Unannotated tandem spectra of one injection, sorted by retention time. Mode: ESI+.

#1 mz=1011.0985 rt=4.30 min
464.2813 999, 465.2838 283, 466.2832 93, 480.2741 148, 482.2912 373, 483.2950 109, 498.2883 48, 500.3010 131, 501.3055 40, 504.2772 58, 522.2846 482, 523.2877 135, 524.2866 46, 999.6044 56

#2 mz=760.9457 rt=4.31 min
464.2800 999, 465.2836 336, 466.2841 81, 480.2757 96, 482.2898 126, 486.2600 194, 487.2639 66, 504.2731 249, 505.2751 75, 522.2857 547, 523.2875 167, 524.2752 58

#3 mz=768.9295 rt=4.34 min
201.1613 52, 339.2608 46, 464.2802 999, 465.2822 283, 466.2844 98, 482.2931 55, 502.2241 77, 522.2849 74

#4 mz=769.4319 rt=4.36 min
201.1584 50, 339.2661 54, 464.2827 999, 465.2866 327, 466.2843 93, 482.2922 80, 502.2290 62, 522.2769 60

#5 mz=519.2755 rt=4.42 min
126.0225 99, 148.0038 577, 149.1350 81, 161.1299 66, 175.1459 88, 189.1634 67, 201.1650 270, 202.1638 64, 208.0645 142, 215.1802 160, 255.2130 56, 288.1269 76, 314.1463 54, 321.2558 75, 337.2483 60, 339.2651 197, 340.2664 60, 382.2075 54, 464.2063 55, 464.2802 999, 465.2840 343, 466.2799 97, 480.2769 106, 486.2635 784, 487.2607 65, 502.2267 445, 503.2269 172, 504.2686 186

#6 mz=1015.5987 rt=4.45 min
464.2807 999, 465.2855 348, 466.2849 110, 480.2760 130, 481.2771 54, 482.2896 129, 483.2953 44, 486.2643 57, 504.2768 83, 522.2857 190, 523.2889 104, 524.2890 50, 965.5146 45

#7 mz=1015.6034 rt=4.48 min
464.2812 999, 465.2831 308, 466.2829 128, 480.2754 165, 482.2936 151, 483.3008 41, 486.2623 54, 504.2769 87, 505.2808 44, 522.2859 256, 523.2896 111, 524.2849 45, 965.5038 50

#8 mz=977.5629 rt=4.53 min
126.0230 49, 335.2380 90, 353.2447 110, 354.2350 45, 460.2507 100, 464.2820 999, 465.2858 280, 466.2844 66, 478.2582 983, 479.2601 303, 480.2648 97, 482.2914 99

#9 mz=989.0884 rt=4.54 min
464.2817 999, 465.2818 280, 466.2898 101, 478.2621 678, 479.2598 226, 482.2912 410, 483.2917 117, 500.2977 176, 501.3071 51

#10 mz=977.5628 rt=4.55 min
335.2345 66, 339.2672 49, 353.2448 122, 354.2462 74, 460.2500 70, 464.2799 836, 465.2860 265, 466.2748 56, 478.1468 46, 478.2617 999, 479.2661 267, 480.2628 81, 482.2893 87

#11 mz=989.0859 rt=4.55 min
464.2787 999, 465.2871 304, 466.2766 105, 478.2605 606, 479.2659 223, 480.2632 67, 482.2957 443, 483.2976 121, 484.2944 43, 500.3031 169, 501.3054 49

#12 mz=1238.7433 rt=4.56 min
464.2814 999, 465.2876 300, 466.2913 62, 478.2629 210, 479.2701 118, 482.2870 642, 483.2921 179, 484.2925 102, 500.3021 471, 501.3087 99, 502.3029 45, 977.5785 52, 978.5726 41, 981.6002 52, 999.6063 380, 1000.6094 262, 1001.5682 81, 1002.6259 49

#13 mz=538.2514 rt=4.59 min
147.1067 14, 147.9916 20, 153.1135 19, 161.0958 20, 163.9681 13, 165.1233 13, 175.1104 13, 175.1463 19, 179.1308 17, 201.1548 17, 206.1340 15, 221.1600 14, 235.1480 17, 276.1636 14, 279.0925 15, 288.1290 18, 335.1848 14, 335.2421 23, 342.1757 16, 365.1734 14, 502.2273 76, 503.2253 22, 520.1786 46, 520.2357 200, 521.2429 59, 522.2166 14, 522.2501 17, 538.2485 999

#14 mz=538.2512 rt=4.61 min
148.0039 24, 175.1539 17, 218.1622 14, 225.1746 12, 244.2179 14, 255.2113 16, 259.2090 12, 261.1557 12, 335.2392 17, 342.1851 18, 353.2468 23, 460.2442 19, 478.2669 15, 502.1690 24, 502.2382 108, 503.2411 28, 520.1177 22, 520.2413 182, 521.1486 13, 521.1906 14, 521.2487 71, 522.2513 21, 538.2524 999

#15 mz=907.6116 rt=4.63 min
339.2662 44, 464.2812 999, 465.2839 322, 466.2856 101, 482.2921 85

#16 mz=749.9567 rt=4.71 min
464.2806 999, 465.2842 337, 466.2851 97, 482.2917 122

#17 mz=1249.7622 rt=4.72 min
464.1979 80, 464.2812 999, 465.2266 74, 465.2829 368, 466.2722 89, 467.2962 40, 478.2594 46, 479.2581 43, 482.2933 828, 483.2961 244, 484.2740 42, 484.2952 43, 500.2998 621, 501.3072 109, 502.3111 58, 522.2845 188, 523.2859 55, 981.5911 80, 999.6003 460, 1000.4947 45, 1000.6003 350, 1001.6151 142, 1002.5927 71, 1021.5786 59

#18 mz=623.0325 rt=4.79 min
125.9913 51, 287.9453 54, 289.9413 84, 290.9274 51, 291.9402 45, 311.9470 44, 329.9547 57, 331.9547 124, 351.9594 96, 373.9607 61, 393.9715 253, 395.9679 48, 413.9754 162, 415.9726 142, 455.9859 208, 457.9826 67, 475.9928 250, 477.9893 377, 478.9920 58, 540.0048 999, 541.0058 119, 558.0186 305, 559.0192 51, 623.0319 860

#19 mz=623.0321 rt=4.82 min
289.9451 59, 290.9309 51, 329.9572 45, 331.9534 146, 351.9585 101, 353.9540 59, 373.9639 51, 393.9694 224, 413.9740 138, 415.9709 156, 455.9855 182, 457.9833 68, 475.9947 265, 477.9881 421, 478.9820 61, 540.0067 999, 541.0104 126, 558.0161 303, 623.0321 977

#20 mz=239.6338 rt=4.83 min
96.0937 63, 97.0667 130, 105.0615 148, 108.0111 91, 109.0950 83, 117.0710 96, 123.0825 65, 125.9911 83, 126.0217 999, 131.0855 88, 133.0988 289, 134.1007 67, 135.1136 105, 143.0540 67, 145.1048 90, 147.1213 168, 158.1027 89, 159.1234 92, 161.0984 137, 161.1381 120, 173.0972 142, 173.1229 70, 175.1133 153, 177.1280 97, 187.1504 73, 195.1193 89, 199.1457 165, 213.1395 97

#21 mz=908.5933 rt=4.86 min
339.2702 47, 464.2817 999, 465.2841 316, 466.2818 82, 482.2914 160, 483.2964 53, 500.2411 88

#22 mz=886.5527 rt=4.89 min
126.0230 49, 335.2370 106, 353.2468 220, 354.2484 69, 460.2491 85, 478.2612 999, 479.2649 260, 480.2655 91

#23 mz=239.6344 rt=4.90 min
97.0674 62, 105.0696 69, 107.0846 68, 108.0137 158, 109.1022 126, 119.0865 81, 126.0216 999, 127.0222 60, 131.0854 65, 133.1011 328, 134.1023 61, 143.0875 60, 145.1035 80, 147.0822 93, 147.1155 59, 149.0897 66, 157.0999 104, 159.0817 67, 161.0976 86, 161.1325 64, 163.1146 101, 171.1154 73, 173.0936 134, 173.1314 57, 175.1120 164, 177.1283 63, 189.1608 87, 199.1473 145

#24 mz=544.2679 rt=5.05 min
111.0833 49, 201.1574 50, 205.1229 44, 211.0753 43, 213.1673 53, 215.1797 53, 229.1840 53, 255.2082 66, 486.3584 57, 502.2238 76, 538.2522 42, 542.2488 51, 544.2642 999

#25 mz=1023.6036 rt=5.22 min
319.2354 62, 337.2458 139, 338.2543 97, 382.2077 97, 460.2386 83, 462.2696 999, 463.2701 353, 464.2831 238, 465.2694 67, 466.2578 42, 480.2184 45, 480.2827 219, 482.2833 43, 483.2649 46, 486.2289 42, 504.2216 59, 504.2675 56, 505.2689 44, 522.2670 200, 523.2593 68, 524.2859 46, 544.2678 123, 556.2651 92

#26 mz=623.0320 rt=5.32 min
269.9368 47, 287.9474 59, 289.9419 66, 290.9265 46, 291.9360 39, 331.9513 94, 333.9514 38, 351.9547 78, 353.9598 61, 373.9651 38, 393.9701 201, 413.9787 132, 415.9709 90, 416.9633 45, 455.9828 195, 457.9795 79, 475.9936 232, 477.9887 377, 478.9845 51, 540.0057 925, 541.0034 105, 558.0172 370, 623.0317 999

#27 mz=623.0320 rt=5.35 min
125.9928 56, 287.9455 48, 289.9383 55, 291.9349 41, 329.9582 44, 331.9542 135, 351.9568 72, 352.9442 42, 353.9550 61, 373.9626 45, 393.9680 227, 395.9671 40, 413.9736 177, 415.9731 170, 455.9867 188, 457.9854 54, 475.9904 210, 477.9874 411, 478.9847 58, 540.0063 999, 541.0101 151, 558.0176 329, 623.0322 966

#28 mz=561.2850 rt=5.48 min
142.9388 999, 144.9339 49, 148.0028 235, 201.1628 45, 381.3137 53, 441.3260 119, 506.3297 60, 526.3027 45, 528.3157 210, 561.2829 192

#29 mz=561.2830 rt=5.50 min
142.9381 999, 144.9368 71, 148.0028 187, 441.3317 95, 442.3360 41, 528.3090 112, 561.2802 112

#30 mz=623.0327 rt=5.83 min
248.9781 46, 269.9297 48, 287.9472 43, 289.9407 89, 290.9270 54, 291.9379 50, 309.9486 42, 311.9462 40, 329.9598 53, 331.9514 107, 333.9417 40, 351.9629 104, 353.9449 53, 391.9780 42, 393.9706 198, 395.9630 50, 413.9748 115, 415.9719 148, 455.9880 178, 457.9858 77, 475.9917 266, 477.9832 375, 478.9732 59, 540.0035 999, 541.0159 154, 558.0181 315, 559.0174 62, 623.0312 975

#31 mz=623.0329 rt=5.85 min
269.9331 52, 289.9413 88, 291.9327 42, 311.9507 47, 329.9567 46, 331.9537 143, 349.9627 61, 351.9539 84, 353.9493 45, 371.9630 42, 391.9759 44, 393.9684 233, 411.9822 42, 413.9766 142, 415.9677 125, 455.9843 192, 457.9818 64, 475.9926 211, 477.9882 364, 478.9855 61, 540.0061 999, 541.0095 141, 558.0162 302, 623.0335 898

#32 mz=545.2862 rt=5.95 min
142.9383 999, 144.9369 54, 543.2686 48

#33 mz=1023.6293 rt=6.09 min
367.3235 81, 385.3424 98, 407.3275 165, 425.3368 999, 426.3429 264, 427.3439 58, 443.3488 717, 444.3480 225, 445.3530 41, 466.3021 50, 466.3586 68, 486.2646 60, 504.2665 45, 505.2932 247, 506.2859 84, 522.2850 75, 523.3082 63

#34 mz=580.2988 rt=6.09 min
190.9539 123, 208.9650 54, 521.2618 105, 539.2739 273, 540.2703 92, 557.1658 40, 557.2776 999, 558.2863 380, 559.2520 61, 559.2910 105, 575.2960 188, 576.3022 121

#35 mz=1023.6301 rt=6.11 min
367.3364 74, 368.3476 58, 407.3246 368, 408.3244 98, 421.3866 46, 423.3205 112, 425.3368 999, 426.3448 295, 443.3473 555, 444.3568 99, 445.3653 55, 465.2929 112, 466.3082 55, 466.3692 44, 486.2683 46, 487.2790 51, 504.2802 55, 505.2922 471, 506.2946 133, 507.2995 59, 522.2766 126, 523.3031 162, 524.3010 55, 545.2719 48

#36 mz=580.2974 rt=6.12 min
165.0945 65, 190.9546 135, 521.2606 157, 522.2752 72, 538.2499 57, 539.2736 284, 540.2551 104, 557.1747 50, 557.2806 999, 558.2833 372, 559.2819 168, 575.2896 268, 576.3007 66, 580.2939 77

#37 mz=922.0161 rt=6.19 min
119.0867 50, 121.1088 53, 146.9864 50, 216.1018 52, 224.8843 56, 279.0966 52, 425.2408 51, 463.2800 59, 465.3173 77, 540.1880 54, 544.2933 54, 546.2866 71, 922.0198 999

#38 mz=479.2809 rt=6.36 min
95.0853 41, 105.0710 85, 109.1045 44, 147.1072 44, 149.1358 68, 161.1007 59, 161.1282 102, 162.1374 42, 163.1157 58, 173.0926 89, 173.1331 67, 175.1115 111, 175.1522 52, 183.1215 42, 189.1609 163, 245.2276 234, 381.2100 41, 381.3140 999, 382.3162 281, 383.3117 76

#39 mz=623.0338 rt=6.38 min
125.9899 53, 287.9472 43, 289.9391 83, 290.9284 71, 311.9425 46, 329.9574 40, 331.9524 165, 333.9470 41, 351.9537 73, 353.9544 64, 393.9670 230, 395.9669 64, 413.9727 135, 415.9685 106, 455.9854 153, 456.9913 42, 457.9862 69, 475.9925 216, 477.9866 420, 478.9839 70, 540.0045 958, 541.0139 144, 558.0180 309, 558.9968 39, 623.0338 999

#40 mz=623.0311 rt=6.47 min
125.9921 45, 269.9394 51, 274.9346 50, 287.9438 63, 289.9311 67, 291.9326 58, 292.9259 53, 309.9452 41, 331.9485 114, 333.9540 57, 351.9558 128, 353.9547 76, 371.9670 45, 373.9576 39, 391.9722 52, 393.9715 207, 413.9783 196, 415.9753 195, 455.9879 232, 457.9734 88, 475.9949 222, 477.9910 472, 478.9809 64, 539.8783 47, 540.0070 945, 541.0124 116, 558.0179 393, 623.0341 999

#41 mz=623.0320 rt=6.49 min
289.9372 68, 290.9290 48, 291.9397 47, 292.9250 52, 311.9475 63, 329.9507 53, 331.9552 143, 333.9456 54, 351.9578 82, 353.9543 54, 393.9708 220, 395.9683 43, 413.9752 128, 415.9738 102, 455.9829 211, 457.9798 61, 475.9923 237, 477.9881 427, 539.8934 47, 540.0038 999, 541.0072 97, 558.0138 393, 623.0318 948

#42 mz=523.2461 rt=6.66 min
135.0057 46, 142.8867 82, 142.9371 999, 148.0037 271, 186.1106 41, 197.1007 41, 257.1886 42, 279.9495 40, 318.9525 43, 425.3466 45, 443.3489 53, 468.2574 40, 486.2096 79, 486.2692 143, 487.2500 88, 523.2513 590

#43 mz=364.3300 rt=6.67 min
124.0476 31, 126.0659 79, 139.0725 107, 140.0802 28, 147.1145 27, 161.1419 28, 176.9584 28, 189.1634 24, 221.0125 25, 274.8284 33, 336.3411 46, 337.3293 23, 346.2888 25, 362.2850 36, 364.3267 999

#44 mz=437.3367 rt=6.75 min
129.0555 50, 153.0562 57, 155.0115 72, 157.0941 50, 161.0941 51, 172.1253 52, 177.1708 52, 188.0486 49, 188.1430 49, 199.1099 52, 201.1686 51, 280.9887 58, 399.3246 62, 435.2342 67, 437.3375 999

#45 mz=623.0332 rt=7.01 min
125.9918 58, 287.9370 40, 289.9396 112, 311.9486 50, 329.9576 54, 331.9492 109, 333.9453 49, 351.9593 86, 352.9444 68, 353.9558 53, 373.9415 42, 393.9706 203, 411.9857 41, 413.9772 166, 415.9699 179, 455.9887 190, 457.9723 90, 475.9876 217, 477.9873 400, 478.9675 45, 478.9915 46, 540.0051 999, 540.9979 114, 557.9568 64, 558.0161 337, 559.0121 51, 602.0135 54, 623.0298 978

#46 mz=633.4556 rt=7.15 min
179.0986 43, 301.1198 36, 304.2549 95, 351.2359 45, 353.2299 57, 353.2686 169, 354.2014 33, 367.1816 33, 452.3841 29, 457.3788 28, 633.4550 999

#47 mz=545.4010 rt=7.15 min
142.9164 16, 149.1310 16, 495.1420 15, 545.4016 999

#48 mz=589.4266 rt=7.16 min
126.0259 24, 158.9165 23, 304.1869 28, 304.2560 67, 305.2647 131, 306.2642 49, 309.1530 21, 309.1957 19, 312.2551 19, 337.1161 24, 373.1911 20, 589.4260 999

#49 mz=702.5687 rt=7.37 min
135.0005 85, 175.0357 55, 184.0724 116, 226.9525 164, 270.2844 69, 301.1462 95, 303.2340 101, 304.2548 999, 305.2230 100, 305.2636 256, 306.2599 73, 321.1224 79, 366.8760 57, 370.1665 79, 375.2233 110, 386.1598 68, 419.2346 61, 421.2313 61, 421.2983 260, 422.3071 170, 423.3227 58, 439.2611 65, 439.3117 70, 527.4287 61, 646.2039 58

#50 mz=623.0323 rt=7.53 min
204.9750 58, 245.9385 53, 267.9448 53, 274.9302 66, 287.9461 68, 289.9429 78, 290.9256 72, 329.9665 61, 331.9253 51, 331.9598 125, 351.9605 107, 353.9484 55, 393.9705 252, 395.9586 74, 413.9767 155, 415.9613 106, 455.9907 259, 457.9788 52, 475.9921 255, 477.9930 296, 478.9496 57, 540.0029 999, 541.0052 115, 557.9575 76, 558.0109 313, 558.9981 55, 602.0293 64, 623.0292 922

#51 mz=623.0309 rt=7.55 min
125.9930 73, 245.9324 47, 247.9351 48, 269.9380 55, 289.9362 98, 290.9327 56, 291.9417 77, 311.9556 50, 331.9538 212, 333.9417 53, 349.9664 51, 351.9578 101, 353.9485 64, 393.9631 316, 395.9568 49, 395.9778 53, 413.9783 149, 415.9738 197, 455.9892 235, 475.9959 274, 477.0032 47, 477.9875 488, 494.0133 61, 540.0046 999, 541.0063 139, 558.0021 338, 559.0192 54, 623.0310 884

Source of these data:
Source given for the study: animalia
MS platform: maXis
Preparation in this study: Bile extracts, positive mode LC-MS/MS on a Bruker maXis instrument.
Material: bile
Method: positive mode LC-MS/MS, maXis
Data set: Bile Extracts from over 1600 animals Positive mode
